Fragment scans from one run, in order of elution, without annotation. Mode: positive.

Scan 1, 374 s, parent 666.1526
{376.219 <125>  226.092 <87>  221.137 <127>  180.103 <207>  177.110 <430>  175.092 <88>  168.106 <108>  166.089 <131>  160.042 <69>  155.096 <122>  146.093 <208>  144.076 <142>  134.086 <75>  133.085 <999>  131.069 <126>  124.080 <354>  117.089 <120>  102.067 <381>}

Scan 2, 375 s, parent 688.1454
{221.129 <120>  199.118 <95>  188.096 <49>  180.096 <96>  177.107 <480>  175.089 <61>  168.101 <76>  166.084 <99>  155.094 <133>  146.089 <264>  144.072 <98>  134.084 <71>  133.082 <999>  131.067 <72>  124.076 <315>  117.086 <80>  111.070 <50>  102.064 <379>}

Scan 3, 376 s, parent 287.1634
{245.141 <184>  215.094 <200>  215.061 <179>  201.119 <245>  185.129 <307>  181.089 <221>  175.085 <184>  174.055 <298>  170.062 <226>  164.067 <198>  161.047 <999>  160.073 <230>  159.110 <338>  157.098 <179>  139.130 <221>  139.034 <291>  134.036 <186>  117.061 <230>}

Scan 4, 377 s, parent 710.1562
{594.319 <79>  593.314 <109>  469.240 <79>  345.170 <75>  344.161 <98>  221.132 <148>  199.118 <71>  180.096 <119>  177.107 <581>  168.100 <92>  166.084 <111>  155.094 <181>  146.089 <334>  144.073 <206>  134.085 <79>  133.082 <999>  124.077 <403>  102.064 <503>}

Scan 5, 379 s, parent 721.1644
{232.125 <69>  221.131 <106>  199.117 <87>  188.096 <73>  180.095 <86>  178.111 <66>  177.106 <492>  168.101 <100>  166.083 <169>  161.114 <54>  155.095 <244>  146.089 <311>  144.073 <139>  133.082 <999>  131.065 <98>  124.076 <425>  117.086 <77>  102.065 <467>}

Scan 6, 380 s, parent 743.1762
{265.156 <59>  221.131 <146>  199.119 <54>  188.096 <63>  180.095 <78>  177.106 <485>  175.090 <73>  168.101 <69>  166.085 <79>  159.097 <55>  155.094 <168>  146.089 <248>  144.073 <131>  133.082 <999>  131.065 <90>  124.077 <394>  117.088 <59>  102.065 <405>}

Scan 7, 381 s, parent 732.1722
{221.130 <70>  210.106 <68>  199.116 <94>  180.096 <150>  177.106 <539>  168.102 <99>  166.082 <144>  165.077 <56>  159.098 <66>  155.093 <208>  146.089 <224>  144.071 <96>  133.082 <999>  131.062 <96>  124.076 <332>  117.088 <89>  111.068 <53>  102.065 <333>}

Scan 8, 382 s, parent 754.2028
{221.137 <152>  210.117 <54>  199.126 <90>  180.102 <63>  177.111 <543>  175.095 <117>  168.106 <108>  166.089 <97>  155.098 <193>  146.093 <436>  144.075 <162>  134.088 <62>  133.085 <999>  131.071 <76>  124.080 <328>  117.090 <72>  113.058 <58>  102.067 <401>}

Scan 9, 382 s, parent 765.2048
{265.163 <57>  221.136 <161>  199.124 <92>  188.103 <100>  178.115 <73>  177.111 <665>  175.094 <89>  168.106 <123>  166.089 <139>  155.098 <226>  146.093 <347>  144.076 <125>  134.089 <71>  133.085 <999>  131.068 <68>  124.080 <393>  117.091 <124>  102.067 <505>}

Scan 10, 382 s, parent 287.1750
{251.093 <170>  204.069 <307>  203.068 <999>  199.128 <289>  188.042 <166>  185.131 <178>  175.072 <209>  172.020 <166>  171.110 <162>  156.137 <162>  154.074 <219>  150.055 <174>  145.099 <209>  144.056 <162>  137.056 <442>  115.056 <319>  113.962 <180>  105.072 <231>}

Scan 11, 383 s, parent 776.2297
{221.141 <134>  210.117 <57>  199.128 <77>  188.104 <66>  177.114 <594>  168.109 <92>  166.090 <90>  155.101 <169>  146.095 <323>  144.078 <160>  134.090 <74>  133.087 <999>  131.071 <67>  124.082 <451>  117.092 <75>  113.061 <61>  111.074 <58>  102.069 <366>}

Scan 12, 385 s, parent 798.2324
{303.170 <130>  221.137 <158>  199.126 <97>  188.103 <136>  178.115 <77>  177.112 <746>  175.095 <118>  168.106 <139>  166.090 <129>  155.099 <169>  146.094 <290>  144.076 <134>  134.089 <77>  133.086 <999>  131.070 <122>  124.080 <424>  117.092 <87>  102.068 <519>}

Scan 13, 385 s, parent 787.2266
{304.173 <89>  303.171 <508>  265.161 <107>  221.139 <192>  199.124 <123>  180.103 <105>  177.112 <722>  175.095 <94>  168.105 <93>  166.090 <119>  155.098 <192>  146.093 <368>  144.077 <161>  133.086 <999>  131.069 <128>  124.080 <484>  113.060 <88>  102.068 <416>}

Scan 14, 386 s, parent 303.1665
{303.167 <196>  244.149 <216>  243.146 <999>  230.137 <164>  229.129 <112>  228.123 <145>  227.117 <56>  226.119 <78>  215.151 <67>  215.115 <215>  214.107 <61>  213.100 <82>  180.099 <76>  166.084 <141>  148.073 <106>  124.074 <97>  123.042 <197>  112.074 <95>}

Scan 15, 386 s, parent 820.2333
{303.165 <83>  265.161 <78>  221.134 <141>  190.118 <75>  177.110 <698>  175.093 <87>  168.104 <145>  166.086 <145>  155.097 <237>  146.091 <349>  144.074 <140>  134.088 <90>  133.084 <999>  131.068 <86>  124.078 <359>  117.091 <78>  113.059 <75>  102.066 <452>}

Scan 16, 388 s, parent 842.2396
{303.164 <154>  221.133 <132>  199.122 <106>  190.115 <69>  188.098 <137>  177.108 <538>  175.092 <81>  168.103 <101>  166.088 <74>  155.096 <213>  146.090 <316>  144.072 <145>  134.085 <69>  133.083 <999>  131.068 <70>  124.078 <347>  117.088 <75>  102.065 <333>}

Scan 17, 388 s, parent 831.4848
{304.168 <71>  303.163 <266>  221.132 <135>  199.120 <103>  190.116 <72>  180.100 <65>  177.108 <604>  175.092 <137>  168.102 <84>  166.086 <136>  155.094 <159>  146.091 <253>  144.074 <112>  134.086 <79>  133.083 <999>  131.065 <74>  124.078 <455>  102.065 <407>}

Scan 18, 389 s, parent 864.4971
{303.161 <73>  265.157 <64>  221.132 <225>  190.114 <81>  188.097 <101>  177.107 <580>  175.090 <93>  168.102 <131>  166.085 <140>  159.098 <66>  155.095 <172>  146.090 <255>  144.073 <126>  134.085 <69>  133.082 <999>  124.077 <351>  117.087 <86>  102.064 <362>}

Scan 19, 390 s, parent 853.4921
{303.160 <179>  221.132 <159>  219.116 <118>  199.120 <90>  190.114 <109>  188.098 <89>  180.095 <131>  177.107 <672>  175.090 <136>  168.102 <167>  166.085 <134>  155.094 <210>  146.089 <310>  144.072 <160>  133.082 <999>  131.067 <140>  124.077 <421>  102.064 <484>}

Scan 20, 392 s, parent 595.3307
{595.327 <157>  470.248 <233>  430.253 <88>  345.168 <169>  344.162 <88>  305.173 <104>  303.159 <138>  221.130 <85>  180.096 <336>  177.106 <538>  168.099 <117>  166.081 <87>  155.093 <175>  146.088 <277>  144.072 <92>  133.081 <999>  124.076 <444>  102.064 <561>}

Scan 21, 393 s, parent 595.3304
{595.328 <261>  470.250 <341>  430.256 <261>  345.167 <333>  344.161 <126>  305.174 <313>  303.158 <194>  221.131 <143>  180.096 <694>  177.106 <491>  168.099 <126>  166.081 <132>  155.092 <155>  146.089 <322>  144.071 <131>  133.081 <999>  124.076 <519>  102.063 <577>}

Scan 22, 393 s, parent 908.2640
{265.153 <129>  221.132 <191>  210.107 <148>  199.118 <117>  180.094 <102>  177.106 <678>  175.090 <130>  168.103 <109>  166.085 <220>  159.094 <110>  155.092 <177>  146.088 <452>  144.072 <149>  133.082 <999>  131.068 <109>  124.076 <415>  117.087 <129>  102.063 <336>}

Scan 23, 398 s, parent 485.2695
{468.293 <999>  467.302 <965>  440.296 <437>  253.181 <416>  184.067 <620>  180.097 <715>  174.062 <412>  166.078 <394>  162.106 <706>  161.056 <400>  159.108 <434>  149.130 <455>  139.038 <434>  135.074 <400>  133.078 <489>  131.080 <553>  125.056 <409>  102.060 <406>}

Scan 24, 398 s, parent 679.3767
{254.129 <102>  232.117 <88>  221.126 <188>  210.105 <92>  190.109 <97>  188.095 <171>  177.103 <670>  175.084 <100>  168.098 <131>  166.082 <252>  155.091 <186>  146.087 <364>  144.069 <317>  134.083 <99>  133.080 <999>  124.075 <561>  117.084 <85>  102.063 <521>}

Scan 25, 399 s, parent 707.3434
{707.342 <999>  705.326 <107>  595.329 <184>  583.268 <188>  582.263 <459>  581.253 <93>  580.248 <181>  564.254 <129>  470.249 <126>  457.182 <156>  455.168 <82>  439.172 <126>  344.160 <104>  290.092 <182>  177.106 <113>  166.084 <84>  144.071 <121>  133.081 <162>}

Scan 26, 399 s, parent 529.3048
{527.334 <372>  514.310 <310>  346.152 <315>  342.205 <413>  237.138 <319>  221.132 <338>  196.083 <326>  180.093 <650>  177.106 <795>  169.092 <335>  166.083 <347>  152.056 <363>  144.073 <407>  139.051 <301>  133.083 <999>  131.056 <329>  124.076 <535>  102.063 <480>}

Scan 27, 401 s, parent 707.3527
{707.352 <999>  705.338 <343>  595.339 <299>  582.270 <454>  581.260 <362>  580.255 <729>  470.256 <159>  457.189 <241>  456.181 <218>  455.173 <220>  439.178 <159>  290.098 <175>  177.108 <347>  146.090 <167>  144.074 <156>  133.083 <531>  124.078 <239>  102.065 <168>}

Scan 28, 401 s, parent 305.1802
{303.153 <242>  249.148 <220>  245.122 <262>  244.150 <480>  243.145 <768>  230.133 <321>  229.148 <222>  229.123 <294>  227.140 <323>  215.111 <434>  180.098 <999>  179.118 <212>  164.097 <229>  134.028 <253>  121.098 <240>  108.052 <423>  107.049 <922>  106.062 <227>}

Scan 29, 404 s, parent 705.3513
{705.348 <393>  595.349 <128>  582.277 <356>  581.270 <432>  580.266 <999>  470.262 <104>  457.195 <106>  456.189 <318>  455.183 <412>  439.186 <80>  437.175 <72>  292.115 <137>  290.104 <161>  180.101 <117>  177.112 <124>  133.087 <136>  124.080 <72>  102.067 <76>}

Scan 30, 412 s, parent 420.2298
{385.311 <100>  297.158 <82>  296.148 <235>  295.145 <999>  280.121 <39>  255.149 <152>  253.195 <47>  227.180 <40>  213.163 <45>  199.123 <34>  181.105 <33>  180.102 <123>  171.117 <31>  166.086 <385>  159.116 <35>  145.102 <40>  130.065 <362>  124.074 <36>}

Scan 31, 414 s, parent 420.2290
{385.311 <100>  297.156 <38>  296.148 <183>  295.145 <999>  280.124 <48>  277.134 <28>  255.150 <55>  253.193 <29>  213.165 <30>  199.148 <29>  180.102 <107>  167.088 <37>  166.086 <325>  159.116 <35>  157.098 <29>  145.100 <32>  133.101 <31>  130.065 <270>}

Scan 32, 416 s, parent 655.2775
{655.277 <999>  653.389 <28>  652.421 <43>  597.268 <32>  596.261 <48>  455.266 <24>  406.194 <25>  390.297 <28>  303.170 <32>  239.114 <27>  238.106 <43>  236.129 <62>  218.117 <31>  206.108 <31>  180.103 <91>  173.127 <24>  168.105 <26>  123.045 <24>}

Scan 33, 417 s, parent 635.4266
{635.429 <314>  617.420 <65>  546.398 <140>  545.395 <394>  527.384 <89>  510.224 <150>  504.327 <64>  391.300 <82>  390.299 <306>  372.290 <64>  355.268 <66>  347.145 <68>  346.147 <403>  345.144 <999>  303.173 <135>  246.130 <90>  228.121 <105>  180.102 <320>}

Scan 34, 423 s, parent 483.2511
{481.263 <29>  429.298 <31>  426.170 <29>  425.188 <35>  424.182 <105>  345.170 <32>  340.154 <42>  322.145 <79>  189.129 <30>  180.101 <30>  169.104 <32>  163.115 <117>  162.112 <999>  157.101 <31>  148.117 <27>  145.103 <33>  133.099 <44>  103.037 <38>}

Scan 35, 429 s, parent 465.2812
{465.282 <999>  463.297 <225>  463.266 <226>  414.265 <216>  395.291 <165>  301.150 <212>  297.164 <213>  197.132 <169>  191.100 <189>  175.115 <168>  173.132 <215>  171.121 <222>  163.112 <203>  161.128 <190>  159.115 <265>  157.099 <191>  147.115 <216>  145.100 <181>}

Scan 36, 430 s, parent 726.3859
{726.385 <740>  602.316 <303>  601.298 <589>  600.293 <599>  599.289 <999>  595.346 <401>  594.337 <344>  593.337 <486>  541.280 <582>  539.272 <417>  470.264 <295>  416.199 <258>  370.208 <606>  344.171 <432>  343.166 <329>  309.124 <374>  180.101 <275>  162.112 <302>}

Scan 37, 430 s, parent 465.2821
{465.284 <999>  463.319 <189>  463.265 <283>  355.259 <341>  297.165 <366>  287.209 <235>  263.160 <178>  255.143 <189>  204.146 <177>  201.160 <246>  180.099 <296>  175.114 <210>  168.102 <171>  151.076 <170>  147.116 <318>  131.083 <246>  119.084 <178>  105.069 <200>}

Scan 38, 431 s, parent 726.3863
{726.386 <447>  601.302 <529>  600.293 <388>  599.284 <999>  595.349 <256>  594.324 <180>  593.336 <368>  541.279 <407>  416.201 <228>  370.208 <228>  344.174 <547>  343.166 <169>  309.126 <375>  303.170 <205>  223.147 <228>  180.099 <411>  166.087 <182>  162.111 <190>}

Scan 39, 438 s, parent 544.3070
{526.352 <24>  486.237 <34>  485.232 <117>  383.197 <49>  341.191 <62>  255.150 <23>  180.101 <43>  164.116 <35>  163.115 <138>  162.112 <999>  135.117 <20>  103.037 <57>}

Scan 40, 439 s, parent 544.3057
{527.361 <34>  487.248 <32>  486.234 <62>  485.230 <81>  347.126 <29>  342.187 <33>  341.197 <41>  306.186 <29>  298.169 <31>  180.101 <97>  166.086 <39>  163.115 <123>  162.113 <999>  147.114 <39>  145.101 <28>  129.074 <35>  124.078 <33>  103.038 <45>}

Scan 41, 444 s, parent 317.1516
{315.342 <188>  244.166 <131>  242.071 <341>  240.049 <166>  224.062 <250>  222.048 <239>  206.051 <373>  204.037 <291>  199.153 <126>  180.103 <999>  180.069 <137>  170.106 <122>  161.134 <140>  155.082 <134>  153.127 <130>  147.112 <162>  119.014 <128>  109.100 <142>}

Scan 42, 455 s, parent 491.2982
{491.294 <999>  489.294 <196>  471.308 <160>  445.332 <115>  427.313 <117>  247.169 <117>  217.121 <210>  209.130 <117>  175.147 <127>  171.120 <189>  169.104 <126>  162.110 <152>  147.077 <132>  145.099 <129>  135.116 <126>  133.100 <132>  121.070 <124>  105.071 <265>}

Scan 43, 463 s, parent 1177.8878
{749.556 <27>  733.388 <26>  391.283 <27>  377.299 <39>  376.296 <116>  375.289 <281>  373.274 <27>  359.286 <48>  358.283 <426>  357.280 <999>  355.258 <32>  340.269 <26>  339.270 <94>  321.253 <29>  243.208 <36>  175.148 <25>  155.069 <22>  147.117 <23>}

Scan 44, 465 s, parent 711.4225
{587.343 <372>  586.338 <999>  484.273 <445>  293.185 <218>  289.153 <165>  283.167 <228>  265.159 <421>  247.147 <326>  241.158 <156>  224.150 <185>  223.149 <795>  213.163 <166>  199.147 <157>  197.133 <691>  169.100 <185>  168.101 <207>  166.086 <541>  157.101 <381>}

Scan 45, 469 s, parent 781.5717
{392.291 <237>  391.289 <604>  375.283 <68>  374.281 <552>  373.280 <997>  357.272 <55>  356.270 <464>  355.269 <999>  338.259 <98>  337.255 <407>  327.270 <64>  319.244 <68>  310.263 <259>  309.262 <819>  245.155 <57>  215.180 <61>  149.134 <33>  145.102 <66>}

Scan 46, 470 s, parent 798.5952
{606.404 <73>  605.903 <187>  605.403 <258>  413.269 <373>  410.763 <89>  410.261 <172>  401.756 <66>  401.255 <133>  393.293 <54>  392.291 <268>  391.288 <999>  374.280 <255>  373.277 <912>  356.270 <131>  355.267 <505>  337.255 <107>  310.263 <56>  309.260 <248>}

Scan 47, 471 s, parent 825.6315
{605.402 <30>  410.261 <40>  401.255 <34>  392.290 <139>  391.288 <483>  375.282 <44>  374.279 <283>  373.277 <999>  357.274 <31>  356.269 <217>  355.266 <740>  338.258 <50>  337.254 <184>  327.270 <48>  310.264 <127>  309.260 <481>  245.155 <35>  145.102 <37>}

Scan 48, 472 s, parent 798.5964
{606.406 <57>  605.904 <138>  605.402 <204>  413.270 <439>  410.763 <69>  410.262 <173>  401.758 <68>  401.257 <108>  392.291 <287>  391.288 <989>  374.280 <277>  373.278 <999>  356.270 <122>  355.266 <566>  338.259 <40>  337.255 <105>  310.263 <86>  309.260 <311>}

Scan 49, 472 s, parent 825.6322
{605.399 <38>  417.341 <31>  399.329 <44>  392.291 <136>  391.287 <477>  375.285 <37>  374.281 <286>  373.277 <999>  357.277 <60>  356.270 <220>  355.267 <744>  338.259 <61>  337.255 <164>  327.272 <36>  319.243 <35>  310.264 <116>  309.261 <516>  215.182 <31>}

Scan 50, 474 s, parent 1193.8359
{804.557 <73>  803.553 <119>  431.280 <30>  415.276 <45>  414.273 <269>  413.271 <999>}

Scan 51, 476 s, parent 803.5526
{431.280 <29>  415.278 <66>  414.275 <358>  413.945 <21>  413.272 <999>  412.260 <431>  411.257 <884>}

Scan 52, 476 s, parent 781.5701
{392.292 <124>  391.289 <428>  390.277 <57>  389.274 <91>  374.281 <279>  373.278 <999>  372.266 <266>  371.262 <452>  356.271 <236>  355.268 <788>  353.251 <87>  338.259 <62>  337.257 <219>  327.269 <72>  326.260 <106>  325.256 <204>  310.264 <147>  309.262 <533>}

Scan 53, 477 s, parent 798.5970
{426.258 <23>  414.274 <43>  413.271 <251>  412.259 <214>  411.256 <999>  409.255 <32>  392.291 <22>  391.289 <80>  390.277 <28>  389.272 <68>  373.277 <71>  372.266 <46>  371.262 <104>  355.267 <43>}

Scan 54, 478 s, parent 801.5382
{431.279 <21>  415.277 <29>  414.275 <217>  413.272 <900>  412.259 <275>  411.256 <999>  392.292 <29>  391.289 <71>  374.281 <22>  373.278 <52>  355.267 <30>}

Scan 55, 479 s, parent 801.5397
{431.284 <30>  415.277 <26>  414.275 <240>  413.272 <999>  412.260 <201>  411.257 <718>  392.292 <41>  391.289 <85>  374.280 <26>  373.278 <73>  355.268 <44>  309.261 <23>}

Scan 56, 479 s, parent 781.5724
{392.294 <129>  391.290 <463>  375.285 <55>  374.282 <300>  373.280 <999>  372.266 <99>  371.263 <169>  356.271 <239>  355.269 <971>  338.260 <74>  337.257 <210>  327.270 <38>  325.258 <62>  310.265 <170>  309.263 <577>  245.157 <35>  215.183 <45>  145.102 <40>}

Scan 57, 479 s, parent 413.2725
{413.272 <999>  411.325 <199>  411.256 <581>  395.300 <37>  393.314 <23>  363.308 <30>  289.219 <23>  263.174 <24>  237.162 <23>  225.169 <26>  211.155 <28>  197.134 <33>  187.152 <34>  169.107 <23>  159.120 <25>  157.102 <26>  119.088 <171>  107.085 <35>}

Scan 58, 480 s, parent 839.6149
{449.293 <233>  447.275 <99>  431.320 <324>  414.312 <220>  413.311 <623>  396.305 <180>  395.299 <483>  392.292 <103>  391.289 <535>  389.274 <114>  374.282 <253>  373.279 <999>  371.262 <389>  356.270 <236>  355.268 <709>  337.258 <172>  325.256 <127>  309.262 <337>}

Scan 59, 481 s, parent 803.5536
{431.283 <34>  415.276 <44>  414.274 <255>  413.271 <999>  412.258 <173>  411.256 <473>}

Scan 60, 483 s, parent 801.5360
{489.289 <41>  431.281 <31>  429.257 <31>  415.273 <44>  414.273 <151>  413.269 <645>  412.257 <250>  412.090 <23>  411.254 <999>  411.089 <62>  391.288 <29>  373.280 <21>  224.045 <39>  223.038 <219>  201.057 <31>  183.045 <31>  180.102 <23>}

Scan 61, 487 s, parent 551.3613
{549.373 <25>  305.187 <95>  303.170 <21>  259.180 <115>  181.104 <110>  180.102 <999>  137.115 <35>  136.112 <343>  126.090 <21>}

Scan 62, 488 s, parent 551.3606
{305.188 <41>  300.182 <20>  259.180 <97>  181.105 <145>  180.102 <999>  173.134 <20>  137.115 <29>  136.112 <341>  126.091 <40>  124.075 <26>}

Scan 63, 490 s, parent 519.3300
{519.331 <605>  517.386 <999>  517.321 <188>  516.369 <61>  488.377 <124>  487.373 <198>  463.290 <59>  281.173 <88>  279.158 <61>  261.143 <61>  213.157 <72>  211.105 <52>  205.122 <50>  191.106 <64>  187.149 <53>  183.042 <50>  157.102 <59>  107.089 <69>}

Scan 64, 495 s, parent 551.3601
{426.274 <95>  424.261 <39>  305.185 <29>  304.171 <37>  303.170 <92>  301.190 <60>  300.179 <37>  299.176 <60>  260.183 <78>  259.180 <323>  181.105 <133>  180.102 <999>  138.091 <27>  137.115 <41>  136.112 <498>  134.098 <25>  126.091 <28>  124.076 <68>}

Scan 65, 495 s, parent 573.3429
{571.338 <110>  328.173 <111>  327.166 <444>  325.150 <220>  316.170 <139>  315.168 <999>  314.157 <113>  313.155 <498>  304.169 <92>  283.171 <112>  281.159 <323>  269.161 <117>  262.145 <84>  203.088 <137>  202.083 <952>  180.097 <99>  148.073 <159>  146.057 <269>}

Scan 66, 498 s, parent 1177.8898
{787.600 <30>  786.599 <163>  785.598 <277>  768.589 <23>  767.585 <42>  393.300 <39>  376.293 <87>  375.291 <391>  359.286 <61>  358.284 <586>  357.900 <22>  357.283 <999>  340.273 <33>  339.269 <107>}

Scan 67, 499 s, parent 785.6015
{375.291 <112>  359.287 <92>  358.285 <894>  357.902 <41>  357.285 <999>  340.272 <64>  339.270 <245>  321.258 <77>  275.201 <49>  247.169 <57>  243.211 <71>  229.195 <51>  221.154 <71>  215.180 <82>  195.138 <78>  189.164 <47>  175.148 <46>  135.117 <41>}

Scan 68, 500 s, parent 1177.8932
{787.602 <52>  786.601 <259>  785.599 <315>  768.587 <46>  767.584 <81>  393.301 <69>  376.294 <155>  375.292 <725>  359.286 <111>  358.285 <857>  357.903 <50>  357.285 <999>  340.272 <67>  339.269 <237>  321.258 <32>  243.211 <36>  215.180 <32>  195.138 <41>}

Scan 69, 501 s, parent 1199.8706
{809.579 <20>  808.580 <73>  807.575 <130>  434.296 <33>  433.293 <124>  417.288 <42>  416.287 <279>  415.284 <999>  413.267 <21>}

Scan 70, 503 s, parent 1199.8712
{808.577 <88>  807.574 <154>  434.298 <35>  433.292 <127>  417.288 <51>  416.286 <297>  415.283 <999>  414.270 <57>  413.267 <227>}

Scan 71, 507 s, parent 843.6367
{451.307 <43>  450.282 <32>  449.285 <84>  448.252 <107>  417.327 <47>  416.324 <190>  415.321 <672>  414.308 <31>  413.313 <37>  399.312 <55>  398.315 <313>  397.310 <999>  383.333 <65>  379.303 <30>  358.287 <56>  357.279 <168>  180.101 <36>  162.111 <42>}

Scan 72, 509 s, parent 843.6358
{840.524 <24>  450.292 <33>  449.286 <57>  448.255 <30>  433.310 <25>  416.323 <179>  415.322 <541>  414.311 <31>  413.305 <36>  399.316 <48>  398.314 <301>  397.310 <999>  379.297 <53>  358.281 <64>  357.279 <155>  287.204 <26>  227.182 <24>  213.165 <30>}

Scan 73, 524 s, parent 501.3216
{501.317 <999>  499.353 <548>  484.309 <318>  483.329 <366>  445.324 <194>  355.266 <194>  259.177 <210>  255.143 <225>  241.197 <303>  207.178 <222>  187.106 <204>  185.131 <222>  181.047 <190>  163.149 <362>  161.134 <271>  159.117 <249>  131.087 <390>  109.101 <194>}

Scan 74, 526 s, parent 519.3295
{519.331 <999>  517.363 <354>  517.310 <432>  516.390 <140>  465.290 <180>  328.222 <153>  295.156 <161>  263.164 <144>  261.143 <144>  255.203 <188>  215.142 <146>  197.131 <145>  180.105 <159>  175.149 <159>  161.133 <181>  133.097 <192>  109.100 <145>  105.072 <218>}

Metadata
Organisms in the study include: Homo sapiens, Rattus norvegicus
Acquired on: maXis
Preparation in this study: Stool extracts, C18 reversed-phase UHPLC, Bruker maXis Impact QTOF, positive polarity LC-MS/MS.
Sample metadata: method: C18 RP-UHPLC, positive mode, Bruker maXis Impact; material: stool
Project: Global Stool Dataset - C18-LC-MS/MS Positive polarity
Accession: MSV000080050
